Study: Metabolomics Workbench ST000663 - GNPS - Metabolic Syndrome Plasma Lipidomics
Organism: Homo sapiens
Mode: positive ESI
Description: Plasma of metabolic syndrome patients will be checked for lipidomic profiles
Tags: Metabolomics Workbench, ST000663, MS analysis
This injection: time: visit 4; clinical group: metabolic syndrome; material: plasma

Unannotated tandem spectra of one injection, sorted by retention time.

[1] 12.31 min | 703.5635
184.0725 8
247.1339 3
335.2199 5
563.4434 5
599.4437 3
614.4641 3
615.4728 18
632.4756 3
685.5486 15
703.5609 100

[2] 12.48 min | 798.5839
113.1346 3
149.0231 17
167.0338 7
261.1494 4
279.1575 8
391.2829 100
408.3048 1
738.3889 1
798.5901 17

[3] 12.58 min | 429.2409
102.1315 7
165.0929 13
309.0480 9
326.9658 7
368.8542 8
368.9688 13
369.0187 11
369.1958 11
383.3295 16
429.2406 100

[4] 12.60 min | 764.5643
102.1286 12
327.2868 1
575.4923 1
579.5333 32
581.5128 1
728.4945 1
729.5950 2
747.4221 1
762.1140 3
764.5679 100

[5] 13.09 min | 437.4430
88.1127 56
149.0235 14
256.9639 100
274.9735 24
316.9872 12
350.3432 12
377.1999 10
377.2459 14
420.3168 14
437.4491 17

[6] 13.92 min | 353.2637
102.1273 24
232.9182 100
248.9568 22
250.9303 56
280.0989 23
292.9532 24
292.9727 72
293.0353 48
293.0679 32

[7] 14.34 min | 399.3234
173.0975 5
199.0724 8
256.9642 18
274.9750 4
299.1626 12
338.9663 54
339.1567 7
356.9779 10
381.3127 20
399.3251 100

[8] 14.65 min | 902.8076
602.5247 8
603.5276 58
605.5465 15
769.5480 12
783.5726 12
842.4258 14
842.5236 13
885.6625 8
885.7214 11
902.8062 100

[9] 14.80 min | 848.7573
471.0688 1
549.4844 34
551.5004 23
575.5036 53
577.5135 13
603.5314 6
723.3405 7
744.4721 3
761.5776 4
848.7628 100

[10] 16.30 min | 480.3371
88.1131 100
89.1161 31
102.1306 6
207.0343 5
281.0486 7
297.0811 5
355.0793 5
372.9703 5
463.1339 4
463.3784 3

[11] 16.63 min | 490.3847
88.1121 6
100.1116 40
342.0184 9
371.2402 90
490.3863 100

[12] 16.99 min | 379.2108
149.0232 27
172.9413 11
214.9538 100
232.9644 11
256.9677 14
257.0061 32
258.9594 42
258.9922 10
275.0066 18
276.9667 13

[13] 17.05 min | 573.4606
59.0627 32
88.1126 2
182.1892 4
183.1955 5
413.2729 3
415.2708 5
513.2128 1
573.4615 100

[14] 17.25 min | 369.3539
88.1130 2
161.1321 2
164.9539 26
182.9638 11
192.9600 7
221.0044 3
266.9785 100
311.1276 3
352.1934 3
369.3488 28

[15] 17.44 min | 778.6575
221.0482 13
237.0422 11
473.3277 15
479.3008 5
491.3387 22
731.5789 5
743.6183 100
760.6467 4
761.6323 28
778.6544 76

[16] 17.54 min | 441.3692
88.1118 38
102.1259 11
198.9879 12
234.9913 13
261.0302 22
298.9449 19
321.2100 24
380.9570 77
383.3023 11
441.3741 100

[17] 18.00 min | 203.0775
82.9992 82
101.0085 100
111.0056 9
119.0187 23
143.0190 32
143.0556 40
161.0302 20
161.0649 36
173.1035 4
185.0838 4

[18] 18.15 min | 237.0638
98.9757 100
116.9670 14
116.9872 7
158.9963 44
159.0323 24
177.0053 12
177.0429 5
195.0367 7
219.0172 5
219.0534 13

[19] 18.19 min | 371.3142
59.0621 59
129.0572 52
166.9461 17
177.1281 35
267.0004 64
268.9716 100
268.9830 18
284.9658 22
328.7885 36
354.2195 25

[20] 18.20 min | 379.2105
154.9333 12
172.9436 11
196.9430 12
214.9532 100
232.9639 19
256.9662 49
257.0028 12
274.9753 13
275.0115 12
318.9986 14

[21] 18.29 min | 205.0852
84.9946 47
101.0051 17
103.0038 100
118.0858 39
121.0135 11
145.0168 46
145.0542 12
147.0906 12
163.0251 12
168.8791 12

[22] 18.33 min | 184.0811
82.9987 100
101.0104 93
124.0264 54
125.1042 24
142.0347 20
143.0181 11
143.0550 22
161.0292 12
161.0668 12
184.0835 24

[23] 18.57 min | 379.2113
149.0223 7
172.9420 13
196.9436 5
214.9537 100
232.9644 18
256.9653 31
256.9994 7
258.9592 24
274.9745 9
275.0118 9
